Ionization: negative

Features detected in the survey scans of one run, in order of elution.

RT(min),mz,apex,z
0.05,174.875,1.0e1,-
0.05,147.885,5.1e0,-
0.07,427.807,3.0e0,-
0.08,685.638,2.0e0,-
0.08,165.889,2.0e0,-
0.08,206.973,3.0e1,-
0.08,101.926,2.0e0,-
0.09,229.022,5.1e0,-
0.09,334.762,4.1e0,-
0.09,205.914,3.0e0,-
0.10,127.875,3.0e0,-
0.11,156.892,8.6e0,-
0.11,172.868,6.1e0,-
0.11,150.917,5.1e0,-
0.11,152.891,3.4e0,-
0.14,145.933,6.1e0,-
0.16,128.932,5.1e0,-
0.16,164.895,5.1e0,-
0.17,190.930,1.8e1,-
0.18,174.882,7.4e0,-
0.18,117.936,5.1e0,-
0.19,173.871,1.9e1,-
0.19,307.846,6.1e0,-
0.20,162.983,1.9e1,-
0.20,440.826,6.1e0,-
0.20,125.874,4.1e0,-
0.24,159.892,8.4e0,-
0.24,235.926,7.1e0,-
0.24,469.782,6.1e0,-
0.25,183.017,1.5e1,-
0.25,177.915,2.0e0,-
0.26,162.893,1.1e1,-
0.26,180.904,7.1e0,-
0.27,101.945,5.1e0,-
0.27,264.865,3.0e0,-
0.29,158.897,6.1e0,-
0.29,147.890,6.1e0,-
0.29,112.989,5.1e0,-
0.29,136.865,3.0e0,-
0.30,136.910,3.0e0,-
0.30,146.941,2.5e1,-
0.30,104.926,4.1e0,-
0.33,115.919,8.0e0,-
0.33,105.936,4.1e0,-
0.35,307.852,1.2e1,-
0.35,115.924,3.0e0,-
0.35,229.016,3.0e0,-
0.36,248.887,2.0e0,-
0.36,165.905,6.1e0,-
0.36,152.899,4.1e0,-
0.38,210.951,5.1e0,-
0.40,183.017,1.8e1,-
0.40,173.870,1.7e1,-
0.40,129.879,3.0e0,-
0.41,162.896,1.1e1,-
0.41,180.848,6.1e0,-
0.41,171.887,3.0e0,-
0.41,615.627,2.0e0,-
0.42,116.930,2.2e1,-
0.42,118.992,9.1e0,-
0.43,159.897,5.1e0,-
0.43,138.017,3.0e0,-
0.44,140.900,2.0e0,-
0.45,467.772,6.1e0,-
0.45,105.937,6.1e0,-
0.45,186.873,3.0e0,-
0.45,246.941,3.0e0,-
0.45,104.928,3.0e0,-
0.46,146.942,2.1e1,-
0.46,134.988,2.1e1,-
0.46,160.890,9.1e0,-
0.47,173.873,1.5e1,-
0.47,190.925,1.5e1,-
0.48,336.858,3.0e0,-
0.49,102.952,3.4e1,-
0.49,183.016,1.2e1,-
0.49,115.923,6.1e0,-
0.50,440.832,4.1e0,-
0.50,295.831,2.0e0,-
0.51,156.893,5.4e0,-
0.51,101.938,5.1e0,-
0.51,112.982,5.1e0,-
0.52,105.949,2.0e0,-
0.54,180.901,1.1e1,-
0.54,100.937,5.1e0,-
0.54,150.910,4.1e0,-
0.55,118.994,1.2e1,-
0.56,838.535,2.0e0,-
0.57,159.898,1.0e1,-
0.57,161.893,6.1e0,-
0.57,188.937,3.0e0,-
0.58,103.922,1.4e1,-
0.59,134.987,1.3e1,-
0.60,116.931,1.2e1,-
0.61,182.903,4.1e0,-
0.61,171.874,3.0e0,-
0.63,326.853,3.0e0,-
0.63,611.132,3.0e0,-
0.63,537.694,2.5e0,-
0.63,151.923,7.1e0,-
0.63,100.957,4.1e0,-
0.64,138.021,2.2e0,-
0.65,172.874,4.1e0,-
0.65,104.928,3.0e0,-
0.66,206.974,2.5e1,-
0.66,183.012,1.6e1,-
0.66,160.900,7.8e0,-
0.66,105.937,4.1e0,-
0.67,190.932,1.7e1,-
0.67,118.995,1.6e1,-
0.68,102.947,2.4e1,-
0.68,146.940,1.6e1,-
0.69,231.919,1.8e1,-
0.69,117.938,8.1e0,-
0.70,278.922,1.6e1,-
0.71,198.961,1.7e1,-
0.72,747.843,5.8e1,-
0.72,276.953,3.7e1,-
0.72,102.989,3.6e1,-
0.72,846.830,3.1e1,-
0.72,649.838,2.8e1,-
0.72,878.790,2.7e1,-
0.72,1006.738,1.9e1,-
0.72,1007.760,1.7e1,-
0.72,131.985,1.3e1,-
0.72,291.935,1.2e1,-
0.72,806.771,1.2e1,-
0.74,972.799,2.0e1,-
0.85,394.953,4.4e1,-
0.86,330.880,5.0e1,-
0.86,199.918,3.6e1,-
0.87,124.984,3.1e1,-
0.90,152.996,2.7e1,-
0.90,154.000,2.5e1,-
0.90,784.977,5.1e1,-
0.90,135.030,4.9e1,-
0.90,415.143,3.8e1,-
0.91,215.070,3.0e1,-
0.95,113.031,5.1e1,-
0.96,893.041,5.4e1,-
0.97,495.968,5.7e1,-
0.97,497.960,3.8e1,-
1.00,1062.888,4.0e1,-
1.00,1027.959,3.5e1,-
1.00,515.953,2.7e1,-
1.00,173.012,2.4e1,-
1.00,551.909,1.8e1,-
1.01,783.802,4.7e1,-
1.01,585.967,2.5e1,-
1.01,710.925,5.6e1,-
1.02,194.927,4.6e1,-
1.02,368.810,3.9e1,-
1.02,576.005,2.3e1,-
1.03,549.911,4.5e1,-
1.03,346.824,3.3e1,-
1.03,383.772,2.9e1,-
1.03,167.020,1.7e1,-
1.04,627.892,2.8e1,-
1.04,618.970,2.0e1,-
1.04,345.816,2.0e1,-
1.05,945.126,2.9e1,-
1.05,595.916,1.7e1,-
1.06,142.999,5.4e1,-
1.06,286.807,3.5e1,-
1.06,495.978,3.3e1,-
1.06,245.051,2.4e1,-
1.06,564.860,2.0e1,-
1.06,134.020,1.3e1,-
1.06,167.884,9.1e0,-
1.07,662.845,2.7e1,-
1.07,854.064,2.6e1,-
1.07,528.032,1.9e1,-
1.07,101.025,1.5e1,-
1.07,145.016,1.4e1,-
1.07,413.978,1.4e1,-
1.07,129.023,1.3e1,-
1.08,380.033,3.4e1,-
1.09,514.955,2.2e1,-
1.09,575.016,1.9e1,-
1.09,261.075,1.8e1,-
1.09,345.909,1.8e1,-
1.09,116.005,1.0e1,-
1.10,137.011,3.8e1,-
1.10,259.016,3.3e1,-
1.10,775.053,2.3e1,-
1.10,358.031,1.9e1,-
1.10,631.915,1.8e1,-
1.11,152.897,2.6e1,-
1.11,771.058,1.4e1,-
1.11,179.887,8.2e0,-
1.11,134.867,7.1e0,-
1.12,526.912,4.0e1,-
1.12,168.894,1.4e1,-
1.12,557.943,3.1e1,-
1.12,639.089,1.3e1,-
1.13,721.078,4.0e1,-
1.13,323.899,2.8e1,-
1.13,183.013,1.3e1,-
1.13,794.778,9.1e0,-
1.13,851.011,8.1e0,-
1.14,535.044,3.1e1,-
1.14,116.931,1.1e1,-
1.15,436.032,2.6e1,-
1.16,721.063,3.4e1,-
1.16,592.877,2.5e1,-
1.16,666.070,2.3e1,-
1.17,593.892,1.5e1,-
1.18,457.967,4.0e1,-
1.18,436.038,2.4e1,-
1.18,426.023,1.5e1,-
1.18,137.013,4.2e1,-
1.18,143.044,3.1e1,-
1.18,456.957,3.1e1,-
1.18,112.988,2.6e1,-
1.18,354.066,1.3e1,-
1.18,146.044,1.3e1,-
1.19,179.052,3.2e1,-
1.19,345.029,2.1e1,-
1.19,619.998,2.0e1,-
1.19,145.011,1.2e1,-
1.19,177.037,8.1e0,-
1.19,653.109,7.1e0,-
1.20,441.997,3.5e1,-
1.20,457.960,3.0e1,-
1.20,346.031,2.1e1,-
1.20,651.092,1.8e1,-
1.20,407.016,6.1e0,-
1.21,325.910,2.6e1,-
1.21,356.995,7.3e0,-
1.22,128.035,3.0e1,-
1.22,338.062,2.6e1,-
1.23,399.942,3.6e1,-
1.23,342.113,1.0e1,-
1.23,146.052,9.1e0,-
1.23,536.015,7.1e0,-
1.23,113.030,5.1e0,-
1.23,354.062,1.0e1,-
1.24,116.927,1.3e1,-
1.24,232.892,1.1e1,-
1.26,617.964,1.3e1,-
1.27,264.887,1.0e1,-
1.29,102.952,1.0e1,-
1.29,693.865,1.0e1,-
1.29,295.893,7.1e0,-
1.29,152.898,2.2e1,-
1.30,610.856,3.1e1,-
1.30,591.999,1.9e1,-
1.31,781.222,4.5e1,-
1.31,1154.130,4.1e1,-
1.31,559.939,3.5e1,-
1.31,474.934,3.4e1,-
1.31,492.946,3.1e1,-
1.31,152.894,2.6e1,-
1.31,394.974,1.6e1,-
1.31,573.905,1.6e1,-
1.31,510.912,1.2e1,-
1.32,767.058,5.6e1,-
1.32,769.057,2.2e1,-
1.32,804.998,2.0e1,-
1.32,558.943,2.0e1,-
1.32,168.895,5.1e0,-
1.33,611.132,1.9e1,-
1.33,101.021,1.2e1,-
1.34,651.116,1.5e1,-
1.34,913.271,1.5e1,-
1.34,115.002,1.4e1,-
1.35,617.948,1.2e1,-
1.35,143.953,7.1e0,-
1.36,187.975,9.2e0,-
1.37,342.122,1.1e1,-
1.38,602.988,1.4e1,-
1.38,177.039,8.2e0,-
1.40,457.960,4.3e1,-
1.40,479.958,1.7e1,-
1.41,355.070,6.1e0,-
1.42,404.046,5.1e1,-
1.42,356.989,2.0e1,-
1.42,427.987,1.7e1,-
1.42,817.975,1.1e1,-
1.42,739.004,8.1e0,-
1.43,442.000,4.6e1,-
1.43,328.060,3.9e1,-
1.43,361.994,3.7e1,-
1.43,230.952,3.5e1,-
1.43,232.952,1.5e1,-
1.44,802.993,3.2e1,-
1.44,213.040,7.1e0,-
1.45,707.027,2.8e1,-
1.45,180.050,1.3e1,-
1.45,181.063,1.3e1,-
1.45,153.063,1.0e1,-
1.45,144.048,9.9e0,-
1.45,592.879,7.1e0,-
1.45,638.109,3.0e1,-
1.45,255.079,2.8e1,-
1.45,996.138,1.3e1,-
1.45,162.892,9.1e0,-
1.46,358.014,4.2e1,-
1.46,689.059,3.9e1,-
1.46,354.992,2.5e1,-
1.46,787.017,2.3e1,-
1.46,673.091,2.0e1,-
1.46,228.102,1.8e1,-
1.46,691.070,1.5e1,-
1.46,579.006,1.4e1,-
1.46,145.061,1.3e1,-
1.46,1014.103,1.1e1,-
1.46,171.037,7.2e0,-
1.46,535.030,7.1e0,-
1.47,664.076,3.4e1,-
1.47,801.993,3.4e1,-
1.47,635.134,3.2e1,-
1.47,719.982,2.4e1,-
1.47,721.009,2.4e1,-
1.47,749.067,2.4e1,-
1.47,145.057,1.7e1,-
1.47,430.949,1.3e1,-
1.47,237.022,4.1e0,-
1.48,704.026,4.6e1,-
1.48,315.001,4.1e1,-
1.48,698.058,2.3e1,-
1.48,1011.107,2.2e1,1
1.48,146.046,2.0e1,-
1.48,135.056,1.9e1,-
1.48,458.942,1.5e1,-
1.48,566.045,1.5e1,-
1.48,185.051,1.3e1,-
1.48,183.021,1.1e1,-
1.48,522.079,6.2e0,-
1.49,177.035,3.2e1,-
1.49,613.154,2.3e1,-
1.49,639.113,2.3e1,-
1.49,167.048,1.7e1,-
1.49,336.053,1.2e1,-
1.49,166.101,1.2e1,-
1.51,1023.082,2.2e1,-
1.51,377.037,1.9e1,-
1.51,1008.103,8.1e0,-
1.51,341.106,3.7e1,-
1.51,511.887,6.1e0,-
1.52,913.260,2.0e1,-
1.52,112.992,1.0e1,-
1.53,578.004,2.7e1,-
1.53,716.022,1.7e1,-
1.54,593.956,1.4e1,-
1.55,617.962,5.1e0,-
1.56,323.903,4.1e0,-
1.56,191.017,1.7e1,-
1.56,761.008,1.4e1,-
1.56,797.993,8.6e0,-
1.56,160.893,7.1e0,-
1.57,116.929,1.6e1,-
1.57,102.950,1.1e1,-
1.58,620.013,1.3e1,-
1.61,111.010,2.0e1,-
1.61,131.081,4.8e0,-
1.62,103.919,1.3e1,-
1.67,416.989,1.5e1,-
1.67,437.909,1.1e1,-
1.67,179.056,7.8e0,-
1.67,126.949,1.9e1,-
1.67,359.026,1.4e1,-
1.67,265.883,9.1e0,-
1.67,196.895,5.1e0,-
1.68,160.907,1.2e1,-
1.68,279.929,8.1e0,-
1.69,611.136,4.8e1,-
1.69,399.944,2.7e1,-
1.69,221.900,2.0e1,-
1.69,156.895,6.9e0,-
1.69,300.983,5.1e0,-
1.70,196.955,5.6e1,-
1.70,388.991,3.6e1,-
1.70,116.932,1.4e1,-
1.71,422.022,5.3e1,-
1.71,486.989,1.6e1,-
1.72,400.941,3.8e1,-
1.72,319.989,4.1e0,-
1.73,195.950,2.4e1,-
1.73,183.012,1.2e1,-
1.73,240.940,1.2e1,-
1.73,357.873,1.1e1,-
1.73,359.931,6.1e0,-
1.73,158.898,5.1e0,-
1.73,115.003,5.7e1,-
1.73,381.894,3.2e1,-
1.73,329.940,1.4e1,-
1.73,511.026,6.1e0,-
1.74,424.016,1.6e1,-
1.74,157.922,4.4e0,-
1.75,612.139,1.8e1,-
1.76,913.265,4.5e1,-
1.76,229.017,5.1e0,-
1.77,102.948,6.1e0,-
1.78,631.170,3.9e1,-
1.78,1097.336,2.1e1,1
1.78,116.928,1.7e1,-
1.79,613.133,1.3e1,-
1.80,101.023,6.1e0,-
1.82,188.058,2.5e1,-
